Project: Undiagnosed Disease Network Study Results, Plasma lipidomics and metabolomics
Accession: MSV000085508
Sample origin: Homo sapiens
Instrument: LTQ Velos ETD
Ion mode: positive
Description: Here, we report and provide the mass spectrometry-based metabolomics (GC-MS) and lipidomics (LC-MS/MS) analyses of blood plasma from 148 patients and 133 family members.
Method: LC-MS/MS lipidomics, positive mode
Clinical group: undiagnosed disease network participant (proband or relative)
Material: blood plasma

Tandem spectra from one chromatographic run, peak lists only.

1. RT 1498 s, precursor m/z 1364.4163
783.8575 29
1042.9515 43
1227.4641 47
1247.1615 30
1253.0917 35
1304.8085 26
1305.6976 26
1322.5610 25
1347.8986 100
1348.8831 29

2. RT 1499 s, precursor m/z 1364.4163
756.6851 46
1075.7111 44
1138.8608 70
1161.1207 49
1228.8679 86
1248.5651 73
1279.4760 48
1345.9000 100
1346.7018 68
1355.2422 66

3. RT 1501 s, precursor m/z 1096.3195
705.1437 23
897.7776 30
939.8530 31
1012.7446 43
1037.7683 48
1038.8643 24
1039.8422 35
1061.4294 36
1078.7522 56
1079.8618 100

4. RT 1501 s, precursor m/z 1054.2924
147.0653 33
149.0445 61
221.0840 96
225.0426 41
281.0506 100
282.0502 34
299.0605 37
341.0173 69
355.0691 75
356.0691 46

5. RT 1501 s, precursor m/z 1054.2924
147.0653 30
149.0444 46
221.0838 88
225.0423 36
281.0507 100
299.0612 37
341.0173 73
355.0692 90
359.0276 29
415.0352 35

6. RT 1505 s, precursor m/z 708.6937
581.3519 4
632.6496 92
649.6089 6
650.5303 100
652.6784 9
663.4370 5
690.4607 9
691.6538 10
708.6855 31

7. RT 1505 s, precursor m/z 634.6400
252.2682 10
253.2715 12
264.2682 76
265.2714 100
266.2740 30
282.2786 17
283.2819 23
284.2847 8
616.6341 11
634.6411 6

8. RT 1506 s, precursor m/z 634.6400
264.2153 49
265.1837 61
266.1549 21
282.2011 7
283.1745 7
369.3130 5
603.5824 6
604.5361 14
615.6508 31
616.5443 100

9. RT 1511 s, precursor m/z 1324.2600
672.6212 40
673.5885 100
674.6220 42
683.5831 3
1264.9442 5
1265.9149 4
1275.2087 16
1290.9987 4
1306.0178 7

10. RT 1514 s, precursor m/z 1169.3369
685.6619 35
708.3570 30
753.4877 46
1083.9543 31
1084.7216 45
1087.5598 77
1110.9764 100
1151.6208 55
1152.7620 94
1161.8206 68

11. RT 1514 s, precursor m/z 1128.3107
147.0652 34
149.0444 51
221.0838 100
225.0422 48
281.0504 87
299.0610 37
341.0170 85
342.0177 33
355.0689 82
356.0691 33

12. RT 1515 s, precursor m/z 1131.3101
147.0653 37
149.0444 68
221.0838 100
225.0425 37
281.0503 80
299.0602 39
341.0168 71
342.0168 42
355.0694 63
356.0703 51

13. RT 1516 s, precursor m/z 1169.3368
313.0989 75
708.3802 61
840.7118 44
912.5164 33
1079.8488 23
1086.4120 100
1109.0653 92
1150.7257 37
1151.8750 19

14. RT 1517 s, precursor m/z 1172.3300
1111.8755 77
1121.7202 94
1123.0289 87
1124.1813 19
1132.8312 54
1142.9579 45
1154.3290 94
1155.2317 100

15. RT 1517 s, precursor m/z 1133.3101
149.0447 81
221.0840 100
225.0424 52
281.0507 78
282.0516 46
283.0483 52
341.0168 57
343.0149 58
356.0697 46
357.0673 48

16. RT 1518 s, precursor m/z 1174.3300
778.5829 34
1015.6578 49
1033.1381 43
1053.8356 60
1095.8372 100
1100.8938 30
1114.1488 37
1138.7336 25
1155.9995 38
1156.8801 80

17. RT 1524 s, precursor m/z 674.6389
656.5814 100

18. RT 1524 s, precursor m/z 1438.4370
750.6006 41
1193.3042 31
1211.4668 29
1245.1287 26
1353.4766 51
1354.6429 82
1379.7577 45
1381.1183 56
1392.9928 41
1421.0933 100

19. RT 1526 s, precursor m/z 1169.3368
509.6844 22
549.0888 14
1082.8948 15
1109.9301 31
1111.8636 19
1124.6310 30
1134.6014 34
1150.2091 15
1151.6877 49
1152.7478 100

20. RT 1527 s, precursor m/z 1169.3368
467.5363 12
859.5927 12
989.6851 12
1093.2260 15
1109.7145 24
1110.9633 21
1111.8522 15
1125.9985 21
1150.8177 100
1151.7246 51

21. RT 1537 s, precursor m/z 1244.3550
619.9647 50
985.4310 34
1112.8856 100
1226.8787 16

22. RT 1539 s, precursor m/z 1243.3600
388.3590 8
660.4701 15
1169.5516 6
1183.9008 8
1194.6797 24
1196.6504 6
1222.3853 6
1224.9567 48
1225.8378 100
1229.4768 9

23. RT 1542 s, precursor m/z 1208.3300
254.2488 77
357.7866 94
527.1466 80
536.4183 81
655.2703 90
672.5861 79
786.7669 81
1039.0833 81
1178.2484 97
1193.2510 100

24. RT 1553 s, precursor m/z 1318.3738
899.6799 75
1174.6847 39
1259.0503 48
1260.3236 73
1267.8811 50
1269.7266 54
1272.4557 40
1278.1029 36
1300.8911 91
1301.8643 100

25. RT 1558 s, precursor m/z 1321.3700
1204.6355 99
1246.3358 45
1285.2950 100
1302.8153 49
1303.6611 41
1304.3347 24

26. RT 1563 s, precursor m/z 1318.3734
657.2667 27
947.6558 25
971.6384 32
1119.0455 33
1204.9718 28
1271.8379 26
1281.6615 41
1289.5077 95
1302.1759 30
1302.8262 100

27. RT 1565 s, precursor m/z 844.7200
546.4214 14
547.4135 19
548.4192 20
549.4105 18
572.4258 10
573.4095 14
598.4478 11
599.4274 15
826.8367 11
827.6320 100

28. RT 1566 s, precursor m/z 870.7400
571.4562 5
572.4644 16
573.4597 21
574.4860 14
575.4606 14
598.4841 14
599.4675 17
835.7001 8
852.7460 15
853.7017 100

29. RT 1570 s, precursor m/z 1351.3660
147.0654 31
149.0445 55
207.0318 35
221.0838 100
225.0423 46
281.0505 91
299.0604 37
341.0169 61
355.0690 55
359.0273 28

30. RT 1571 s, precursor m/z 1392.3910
515.1665 16
1112.5947 18
1261.8491 25
1308.1094 28
1308.7837 13
1330.3601 26
1331.4303 16
1357.3685 12
1375.0485 100
1376.1880 15

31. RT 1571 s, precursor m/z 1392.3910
900.6327 36
1046.6360 29
1158.8992 48
1187.3199 33
1327.7522 100
1333.0016 60
1333.8953 33
1335.6385 52
1374.2277 64
1375.0542 51

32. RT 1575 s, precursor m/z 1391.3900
539.2101 22
1247.8312 99
1253.3604 69
1258.7219 66
1296.1786 63
1313.6982 67
1372.8123 100

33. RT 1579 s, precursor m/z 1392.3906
745.2513 12
1303.2222 11
1320.8109 10
1352.9276 13
1355.3177 35
1374.1837 16
1375.1420 100

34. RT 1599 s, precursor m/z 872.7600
573.5126 12
574.5115 17
575.5181 21
576.5248 12
577.5259 14
599.5099 14
600.4958 14
601.5131 17
854.7598 10
855.7257 100

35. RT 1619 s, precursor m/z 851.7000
547.4310 5
549.4473 12
569.3860 51
571.4219 100
573.4449 8
575.5118 9
595.4052 80
597.4312 69
601.4345 5
623.4410 52

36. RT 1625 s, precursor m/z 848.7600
548.4153 30
549.4211 52
550.4200 77
551.4075 79
574.4269 56
575.4052 76
576.4341 38
577.4120 49
603.4229 40
831.5997 100

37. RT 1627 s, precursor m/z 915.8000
611.5832 16
633.4750 13
635.5654 5
645.5804 8
647.4644 13
659.6330 8
673.6419 6
897.9700 12
898.8972 8
915.7932 100

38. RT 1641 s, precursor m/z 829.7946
95.0854 7
225.2206 11
228.8944 3
272.2953 7
273.8324 4
299.2595 5
400.8589 3
523.4697 46
570.5463 100
652.3050 4

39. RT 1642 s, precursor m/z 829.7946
523.5274 47
524.4360 8
569.9703 10
570.5935 100
571.3015 21
812.7662 5

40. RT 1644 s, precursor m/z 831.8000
523.4141 12
524.4059 34
525.3903 34
549.4166 7
570.4658 25
571.4983 83
572.4687 100
575.4663 15
603.4279 6
814.6451 9

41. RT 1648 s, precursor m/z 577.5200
135.0503 11
239.2461 33
247.2408 18
263.2532 10
265.2640 68
313.2709 16
319.2991 10
320.2899 16
321.2885 13
577.5254 100

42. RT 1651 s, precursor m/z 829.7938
95.0850 7
109.1008 5
123.1165 3
225.2207 11
272.2958 6
523.4707 47
570.5453 100

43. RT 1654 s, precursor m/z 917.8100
577.5457 16
613.5695 78
625.6512 17
633.5621 23
635.6576 49
636.5641 19
647.6054 100
648.5995 15
899.9373 62
900.7968 26

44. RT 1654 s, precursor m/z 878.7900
578.4633 51
579.4802 54
580.4946 44
597.4391 77
599.4458 69
603.4609 42
604.4907 61
605.4866 47
623.4460 100
861.7385 69

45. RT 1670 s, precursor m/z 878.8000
577.5242 36
578.4988 100
579.4425 85
603.5186 16
604.5045 55
605.4591 53
860.6625 4
861.6812 20

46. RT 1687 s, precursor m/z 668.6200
369.3457 45
370.3535 100
371.3415 73
651.3091 8

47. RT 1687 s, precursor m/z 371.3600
162.0925 37
204.1397 40
216.1175 49
243.2022 43
244.1992 100
258.2121 55
259.2210 36
260.2008 60
274.2305 50
288.2273 37

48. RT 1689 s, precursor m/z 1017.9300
243.1815 4
369.3325 100
493.4619 7
565.4930 7
647.5650 23
649.5804 52
729.6422 5
737.6982 3

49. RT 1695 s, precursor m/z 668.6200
369.3530 45
370.3596 100
371.4458 70
651.5854 7

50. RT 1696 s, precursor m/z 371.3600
134.9750 51
162.0345 58
204.0806 57
216.0558 49
244.1389 100
245.1331 58
258.1382 69
259.2141 59
260.1648 57
288.2571 66

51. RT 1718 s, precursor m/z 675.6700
305.1894 66
306.2698 100
307.2181 42
369.3726 16
370.3327 6
371.2942 4

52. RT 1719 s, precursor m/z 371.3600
161.0702 40
162.0675 38
216.1545 51
230.1705 40
243.1614 48
244.1926 100
258.2092 67
260.2222 72
274.2105 54
288.2306 45

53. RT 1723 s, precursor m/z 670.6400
301.3348 3
303.2277 100
369.3362 9
370.3697 32
371.4291 13
611.4620 4
652.6301 4
653.7264 5

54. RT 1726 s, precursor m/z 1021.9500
369.2782 91
370.3029 100
371.3416 27
651.5404 27
652.4884 45
653.5255 30
691.5840 18
733.7049 23
738.6913 32
739.7000 41

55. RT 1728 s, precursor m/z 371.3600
135.0556 52
161.0540 61
162.0931 51
190.1648 54
204.1588 48
244.1968 100
245.2096 62
258.2308 53
260.2648 55
274.2576 46

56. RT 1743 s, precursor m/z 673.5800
109.1008 1
135.1164 1
147.1165 2
161.1320 1
303.2285 19
304.2319 18
305.2444 28
369.3501 7
370.3545 2
673.5825 100

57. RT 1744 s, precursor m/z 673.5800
303.1494 21
304.1378 24
305.1362 100
369.2013 5
655.3879 3

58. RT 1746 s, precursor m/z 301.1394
171.0780 4
189.0012 6
218.8509 7
227.0914 4
239.1344 3
240.1973 19
244.3042 6
245.0656 8
284.2963 6
301.1356 100

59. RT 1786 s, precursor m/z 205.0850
104.0703 78
105.0736 39
111.0862 17
124.0223 15
129.9971 16
205.0874 100

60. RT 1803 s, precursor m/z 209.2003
100.0321 8
139.0207 34
148.9461 100
152.0365 3
153.1717 3
165.9782 7
167.0239 39
182.1394 34
190.8911 71

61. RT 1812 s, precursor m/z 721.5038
352.3764 44
397.3361 72
484.5503 45
597.5135 100
605.2475 49
636.4803 72
661.2792 77
663.5621 97
703.6165 86
704.4882 46

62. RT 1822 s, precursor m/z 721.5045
597.4555 92
605.8796 69
636.5425 74
658.6406 48
661.1590 70
662.3004 84
663.3976 100
702.4082 57
703.5733 59
704.5582 66

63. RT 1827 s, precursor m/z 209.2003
100.1141 14
139.1325 33
148.9384 100
151.0594 3
153.0838 3
166.9747 50
182.1529 37
190.9139 78

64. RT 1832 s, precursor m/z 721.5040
595.4357 39
597.5566 93
635.7402 55
636.6136 91
639.5643 46
661.1506 83
674.3528 41
691.7428 41
702.6639 64
703.6906 100

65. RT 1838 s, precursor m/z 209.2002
100.0695 18
138.9859 40
149.0395 100
152.0556 5
153.1332 10
166.8129 44
182.0767 36
190.9164 71

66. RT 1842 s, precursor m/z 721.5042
594.3627 41
595.5617 59
597.5460 61
636.2165 92
639.4706 49
663.0118 41
663.9001 70
702.5462 63
703.5325 100
704.3562 58

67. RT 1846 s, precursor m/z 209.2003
110.0698 5
136.1109 4
139.0277 58
148.9508 100
153.0360 11
165.9618 5
167.0314 44
172.9996 3
182.1993 52
191.0227 84

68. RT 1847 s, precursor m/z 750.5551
574.3702 5
607.2921 8
626.6873 27
663.3341 100
664.9767 10
665.7546 7
692.6074 26
693.6178 10
732.5368 6
733.5896 13

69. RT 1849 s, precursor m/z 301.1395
111.0770 10
158.0267 22
177.1105 19
193.1187 8
240.2886 60
242.1589 36
245.1371 100
255.2110 14
284.1862 25
296.2935 31

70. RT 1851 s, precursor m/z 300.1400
181.1358 11
200.1523 19
245.0821 100
268.1055 51
282.2609 21
283.2878 8

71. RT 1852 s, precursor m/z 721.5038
283.3166 41
397.3951 44
489.2238 42
579.1354 39
595.4258 47
597.5756 55
661.4622 69
663.2277 100
703.4840 91
704.3832 55

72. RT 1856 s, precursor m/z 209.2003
100.0946 16
139.0916 43
148.9684 100
153.1644 6
167.0686 62
167.9294 3
182.1884 42
191.1144 65

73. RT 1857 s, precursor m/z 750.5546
453.3986 7
607.3568 15
626.5993 28
663.4042 100
665.4815 9
690.9462 8
691.8589 8
692.5547 18
714.6735 7
732.7636 11

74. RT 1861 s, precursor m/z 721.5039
397.3635 33
580.6443 31
594.3835 31
597.5633 49
605.7186 55
636.2899 48
663.4960 48
702.7065 41
703.5679 73
704.4355 100

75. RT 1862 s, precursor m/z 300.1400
106.0306 11
153.9782 10
215.1608 21
218.1474 17
245.1012 68
283.0925 100

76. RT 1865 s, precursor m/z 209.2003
100.1395 12
139.1068 17
149.0432 100
153.1985 7
166.9677 37
182.0953 30
190.9834 72

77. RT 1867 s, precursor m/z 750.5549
607.3629 17
626.5904 21
662.7327 9
663.3710 100
665.2400 15
690.5702 10
692.6241 17
732.5377 13
740.8647 11
750.5493 78

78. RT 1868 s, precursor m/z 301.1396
106.0614 31
120.9543 53
133.0693 22
139.0642 57
140.9855 45
179.0942 42
219.0450 92
243.1466 64
245.2012 100
283.2628 33

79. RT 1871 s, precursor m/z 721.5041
351.3193 33
397.2677 100
580.2258 32
635.4113 35
636.2717 41
661.2784 33
662.1706 37
663.2967 32
685.3669 40
703.4812 49

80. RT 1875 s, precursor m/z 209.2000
100.0495 6
138.9923 31
148.9398 100
150.0076 3
152.1515 3
166.8641 50
182.1417 38
190.9540 65

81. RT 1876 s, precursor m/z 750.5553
607.2885 29
626.6830 20
632.1843 6
663.4229 100
665.0992 14
690.8272 6
692.5170 11
714.3868 9
732.4033 13
733.6098 6

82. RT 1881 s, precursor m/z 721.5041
397.3435 46
443.3124 27
581.2056 28
597.5308 76
636.1557 100
661.3376 32
662.4761 44
663.2577 25
702.5145 77
703.4744 59

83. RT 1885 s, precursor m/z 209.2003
100.0876 14
139.0763 29
148.9871 100
150.0142 5
153.1191 4
167.1947 26
190.1678 4
191.0971 54

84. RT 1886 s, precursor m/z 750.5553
605.0182 7
607.3804 9
608.4997 5
626.6135 18
663.3793 100
664.9445 9
692.5380 20
732.6122 15
733.4533 7
750.5578 52

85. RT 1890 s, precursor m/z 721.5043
397.2775 39
443.3931 43
597.5417 100
636.3580 75
637.0523 64
645.3503 37
661.4391 43
663.1255 49
703.4399 96
704.4441 97

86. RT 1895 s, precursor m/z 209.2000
100.0941 10
139.0499 38
148.9676 100
152.1190 7
153.1605 13
166.1870 7
167.0406 47
167.9884 5
182.1107 37
190.9437 74

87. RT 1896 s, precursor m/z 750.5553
607.3780 11
619.0914 3
626.5670 21
632.1172 6
663.3729 100
664.8298 7
665.7609 3
692.3740 13
733.4252 11
750.5618 48

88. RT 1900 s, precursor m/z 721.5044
397.3065 45
443.1821 36
597.4351 29
603.8145 33
636.2475 100
637.0135 45
660.8565 33
663.4232 53
703.4746 58
704.5300 34

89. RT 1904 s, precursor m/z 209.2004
139.0714 34
148.9348 100
152.0506 5
167.0537 49
168.0364 3
182.1004 40
190.8942 75

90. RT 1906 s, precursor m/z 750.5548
607.3419 13
626.5421 15
633.1310 7
663.3967 100
664.8492 9
665.9114 8
692.3156 29
693.1010 8
732.1947 8
732.9901 9

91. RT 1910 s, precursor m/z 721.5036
397.3273 66
527.1273 47
597.5103 99
636.2869 100
636.9445 49
640.3255 34
661.1614 71
663.6537 77
685.5146 52
704.4213 50

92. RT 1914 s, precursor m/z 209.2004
99.0555 4
139.0981 42
148.9510 100
152.1379 4
153.0526 6
166.9660 65
181.2153 5
182.1480 41
191.0489 69
192.2050 5

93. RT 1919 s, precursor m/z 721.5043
397.2560 39
595.2198 44
597.3820 25
636.3407 77
661.0157 61
661.9559 36
663.3160 100
685.7065 27
692.1566 26
704.2166 39

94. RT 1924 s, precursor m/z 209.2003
100.0827 11
139.0585 30
148.9545 100
149.8841 7
153.1992 9
166.2154 6
167.0721 41
182.1136 34
189.9896 6
190.9652 66

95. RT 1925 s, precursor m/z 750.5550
607.3876 10
608.0844 5
626.5402 14
663.3541 100
665.2028 8
690.2253 5
691.2507 5
692.4975 28
732.8870 9
750.5513 41

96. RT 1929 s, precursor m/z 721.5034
397.3103 23
595.3267 18
605.4778 22
636.2338 100
638.9628 26
639.9749 25
661.0427 39
661.8312 18
663.1918 44
703.7822 23

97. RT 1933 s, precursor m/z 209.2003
100.1394 11
139.0440 46
148.9880 100
153.0729 6
166.1933 9
167.0175 41
182.1640 45
190.1810 10
191.0240 59
191.8842 5

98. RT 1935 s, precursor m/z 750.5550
607.3353 8
626.5963 19
630.6675 6
633.1539 5
663.4258 100
665.8225 10
690.1867 7
692.4918 25
732.4272 9
733.3781 11

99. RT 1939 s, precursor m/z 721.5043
397.3312 37
593.3663 34
595.3140 48
597.6340 82
636.0359 100
638.9362 38
661.6785 35
663.1879 38
702.5902 33
703.5682 60

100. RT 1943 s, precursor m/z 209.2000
100.1131 8
139.0999 43
148.9388 100
152.1334 4
153.1192 6
166.9481 34
181.7787 7
190.9728 60

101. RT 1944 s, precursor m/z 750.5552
607.3569 15
626.4422 15
663.4507 100
664.8558 8
690.8280 8
691.5098 8
692.4416 17
732.4077 9
733.3799 7
750.5464 46

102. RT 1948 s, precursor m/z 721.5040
397.3064 50
595.3071 24
597.5283 42
636.3588 100
637.0706 32
639.2718 28
661.7071 49
663.2282 28
685.3530 33
703.6301 53

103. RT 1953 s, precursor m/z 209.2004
100.0938 9
139.0841 34
149.0753 100
153.1819 7
163.0220 5
182.2163 49
190.9802 77

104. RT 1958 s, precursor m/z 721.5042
397.2768 49
597.3921 35
605.9581 26
636.2225 100
636.8792 29
663.3915 44
664.3883 31
703.0331 45
703.8135 41
704.6189 28

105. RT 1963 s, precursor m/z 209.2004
100.1056 8
139.0688 29
148.9158 100
153.1141 3
166.9950 36
167.8938 4
182.1912 37
190.9732 76

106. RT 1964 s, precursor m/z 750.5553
586.3005 5
607.4063 18
614.5011 6
626.6699 10
663.4186 100
664.9758 12
690.3555 9
692.2702 16
732.4473 8
733.3870 5

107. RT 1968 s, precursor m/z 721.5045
397.2882 100
597.4417 39
605.1040 44
636.3499 82
639.7715 30
661.6052 78
663.4255 55
693.1930 30
703.7667 41
704.6404 28

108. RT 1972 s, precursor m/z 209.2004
100.1144 12
139.0588 34
148.9230 100
153.0819 5
166.9089 57
181.0004 3
182.2217 31
190.9935 59

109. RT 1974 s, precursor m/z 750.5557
390.4824 5
607.3952 11
626.6500 13
663.4694 100
665.2055 10
668.5876 4
691.4481 5
692.5616 18
732.5533 10
733.3336 8

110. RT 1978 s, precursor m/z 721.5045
397.2390 41
597.4163 32
636.3356 100
640.0345 38
662.4155 46
685.4337 43
702.5066 84
703.6173 84
704.4391 35
713.2068 39

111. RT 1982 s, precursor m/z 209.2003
100.1135 14
139.0469 39
148.9142 100
152.0547 4
153.0766 11
166.9378 46
182.2193 59
190.1873 9
191.0924 86
206.1366 5

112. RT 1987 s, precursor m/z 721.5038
397.2985 31
595.4211 30
605.0670 27
636.4445 41
658.2516 25
661.3692 71
663.3151 94
686.0537 25
703.4963 100
704.4387 32

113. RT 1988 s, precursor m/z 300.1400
80.9417 38
98.9507 39
107.8762 31
200.2291 66
223.1216 74
241.9576 68
245.0002 47
256.2777 24
259.0921 49
283.1231 100

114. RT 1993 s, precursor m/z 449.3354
142.1151 32
333.0011 22
364.0684 16
389.3038 17
390.1542 18
391.1704 43
393.1993 14
431.1489 59
432.1900 25
449.3307 100

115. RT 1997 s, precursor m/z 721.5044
397.2245 60
602.8843 62
636.0875 96
636.9308 95
660.3674 71
662.0538 76
685.7073 100
702.3699 81
703.6226 71
704.5502 74

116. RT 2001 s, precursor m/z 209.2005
139.0265 34
148.9560 100
153.1650 7
165.8496 3
166.9646 52
182.2044 54
191.0411 68
192.0936 5

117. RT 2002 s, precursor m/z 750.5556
518.6172 8
626.5773 8
635.0455 8
663.3884 100
665.9217 7
690.6379 10
692.4387 18
694.2736 6
714.5231 12
733.2703 6

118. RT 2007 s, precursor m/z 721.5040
397.2825 58
595.2180 47
633.0475 44
636.1194 100
638.9006 50
661.3842 71
663.3283 86
702.6725 68
703.6539 51
704.4451 42
